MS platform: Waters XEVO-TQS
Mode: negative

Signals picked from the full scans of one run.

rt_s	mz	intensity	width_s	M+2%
336	246.969	3.8e6	20	-
336	238.772	3.7e6	27	-
336	324.321	2.9e6	39	-
336	322.656	2.8e6	18	-
336	223.212	2.6e6	12	-
336	276.553	1.9e6	10	-
339	257.599	4.4e6	39	-
339	324.385	3.3e6	29	-
339	278.282	1.9e6	10	-
341	221.419	3.3e6	84	-
341	238.516	2.7e6	12	-
341	225.645	2.1e6	8	-
341	322.592	1.9e6	27	-
341	212.710	1.9e6	10	-
343	134.326	1.2e7	57	-
343	258.111	4.5e6	94	-
343	207.138	3.7e6	8	-
343	62.277	2.1e6	14	-
343	322.336	2.1e6	12	-
343	138.873	2.0e6	16	-
345	132.341	1.0e7	82	-
345	136.696	9.4e6	20	-
345	169.292	8.0e6	14	-
345	134.262	4.8e6	20	-
345	61.765	4.2e6	10	-
345	58.370	3.3e6	8	-
345	61.509	3.0e6	31	-
345	62.149	3.0e6	16	-
345	247.673	3.0e6	29	-
345	221.867	2.9e6	69	-
345	221.931	2.6e6	57	-
345	138.937	2.4e6	33	-
345	322.848	2.4e6	18	-
345	248.890	1.9e6	22	-
345	225.965	1.9e6	22	-
347	133.301	9.7e6	14	-
347	137.208	8.4e6	16	-
347	133.365	6.3e6	12	-
347	171.021	5.3e6	12	-
347	62.021	4.8e6	14	-
347	326.754	3.9e6	10	-
347	233.393	3.6e6	37	-
347	225.837	3.4e6	39	-
347	159.494	2.9e6	57	-
347	276.809	2.8e6	53	-
347	256.318	2.7e6	27	-
347	244.664	2.7e6	22	-
347	213.350	2.5e6	8	-
347	147.070	2.5e6	10	-
347	213.286	2.4e6	29	-
347	112.936	2.3e6	16	-
347	254.909	2.2e6	22	-
347	244.856	2.1e6	33	-
347	187.607	2.0e6	16	-
349	59.267	1.3e7	16	-
349	58.563	1.2e7	16	-
349	135.287	1.2e7	14	-
349	136.888	1.2e7	45	-
349	59.331	1.1e7	12	-
349	58.499	1.1e7	14	-
349	136.760	1.0e7	61	-
349	156.164	7.8e6	18	-
349	135.351	7.6e6	18	-
349	132.277	5.1e6	49	-
349	59.395	4.8e6	14	-
349	327.010	4.5e6	33	-
349	137.336	3.4e6	14	-
349	183.124	3.2e6	22	-
349	183.316	3.1e6	57	-
349	326.818	3.0e6	12	-
349	231.344	2.9e6	10	-
349	247.097	2.5e6	35	-
349	62.085	2.5e6	8	-
349	226.157	2.5e6	18	-
349	147.262	2.0e6	35	-
349	347.436	2.0e6	10	-
349	256.894	1.6e6	16	-
351	136.568	9.8e6	59	-
351	136.439	9.7e6	18	-
351	135.415	5.6e6	16	-
351	233.329	5.5e6	14	-
351	256.126	5.2e6	14	-
351	327.074	4.7e6	10	-
351	327.138	3.5e6	18	-
351	225.325	3.1e6	61	-
351	278.794	2.7e6	47	-
351	225.389	2.7e6	22	-
351	226.029	2.3e6	63	-
351	276.361	1.8e6	35	-
353	253.757	4.7e6	100	-
353	257.663	4.7e6	82	-
353	253.436	4.4e6	88	-
353	278.858	3.5e6	16	-
353	230.192	2.8e6	39	-
353	258.239	2.2e6	29	-
353	189.784	2.1e6	8	-
355	257.342	3.8e6	41	-
355	253.308	3.4e6	67	-
355	255.229	3.1e6	147	-
355	276.617	2.3e6	41	-
355	226.093	2.0e6	20	-
357	257.791	4.4e6	51	-
357	225.453	3.0e6	43	-
357	276.745	2.8e6	51	-
359	257.727	4.3e6	82	-
359	248.826	2.4e6	16	-
361	255.485	6.1e6	37	-
361	244.471	1.8e6	10	-
361	246.969	1.7e6	18	-
363	255.998	5.9e6	31	-
363	254.013	4.4e6	80	-
363	257.406	3.2e6	98	-
363	326.690	2.9e6	18	-
363	244.792	2.7e6	22	-
363	276.489	2.3e6	12	-
363	277.001	2.0e6	20	-
363	257.214	1.8e6	14	-
365	158.341	3.3e6	12	-
365	160.134	2.7e6	53	-
365	159.494	2.6e6	14	-
365	278.410	2.5e6	16	-
365	326.562	2.5e6	16	-
365	244.920	2.5e6	65	-
365	225.645	2.3e6	29	-
365	113.128	1.9e6	27	-
367	156.164	1.1e7	14	-
367	136.439	9.8e6	16	-
367	58.499	8.0e6	12	-
367	58.434	5.4e6	16	-
367	233.329	4.8e6	18	-
367	253.692	4.7e6	106	-
367	257.855	4.2e6	100	-
367	253.885	4.0e6	75	-
367	61.701	3.9e6	12	-
367	61.893	3.7e6	16	-
367	62.149	3.3e6	8	-
367	324.257	3.1e6	41	-
367	222.123	3.0e6	24	-
367	183.252	2.6e6	20	-
367	159.430	2.6e6	8	-
367	61.637	2.5e6	27	-
367	276.681	2.3e6	35	-
367	326.498	2.1e6	22	-
367	213.222	2.0e6	22	-
369	136.952	1.4e7	12	-
369	58.627	1.2e7	14	-
369	137.016	1.1e7	16	-
369	137.080	9.6e6	20	-
369	324.513	4.4e6	61	-
369	253.949	4.1e6	71	-
369	257.471	4.0e6	59	-
369	61.765	3.8e6	14	-
369	254.141	3.7e6	41	-
369	258.175	3.1e6	43	-
369	226.285	3.0e6	73	-
369	61.573	2.8e6	10	-
369	254.205	2.7e6	73	-
369	326.626	2.2e6	12	-
369	180.307	2.1e6	18	-
369	271.110	2.1e6	14	-
369	322.464	2.1e6	18	-
369	255.037	2.0e6	20	-
369	222.187	1.8e6	14	-
371	296.787	1.4e7	12	-
371	58.563	1.4e7	16	-
371	297.555	1.4e7	10	-
371	296.723	1.3e7	10	-
371	296.851	1.3e7	12	-
371	297.619	1.2e7	10	-
371	297.491	1.1e7	10	-
371	59.267	1.1e7	14	-
371	133.301	1.0e7	16	-
371	59.331	9.8e6	14	-
371	137.144	9.4e6	16	-
371	297.684	8.6e6	10	-
371	255.614	6.7e6	88	-
371	297.748	6.3e6	8	-
371	298.132	4.9e6	16	-
371	297.812	4.9e6	8	-
371	156.356	3.8e6	10	-
371	298.196	3.3e6	12	-
371	278.474	3.1e6	43	-
371	212.582	3.0e6	18	-
371	279.114	2.5e6	67	-
371	324.321	2.5e6	33	-
371	146.558	2.4e6	22	-
371	159.366	2.4e6	22	-
371	248.250	2.2e6	20	-
373	296.979	1.4e7	10	-
373	297.427	1.3e7	10	-
373	297.171	1.2e7	12	-
373	297.043	1.2e7	12	-
373	296.659	6.3e6	10	-
373	297.876	3.9e6	8	-
373	298.004	3.7e6	10	-
373	298.068	3.7e6	10	-
373	146.622	3.1e6	39	-
373	233.393	2.8e6	16	-
373	322.976	2.6e6	67	-
373	225.709	2.1e6	22	-
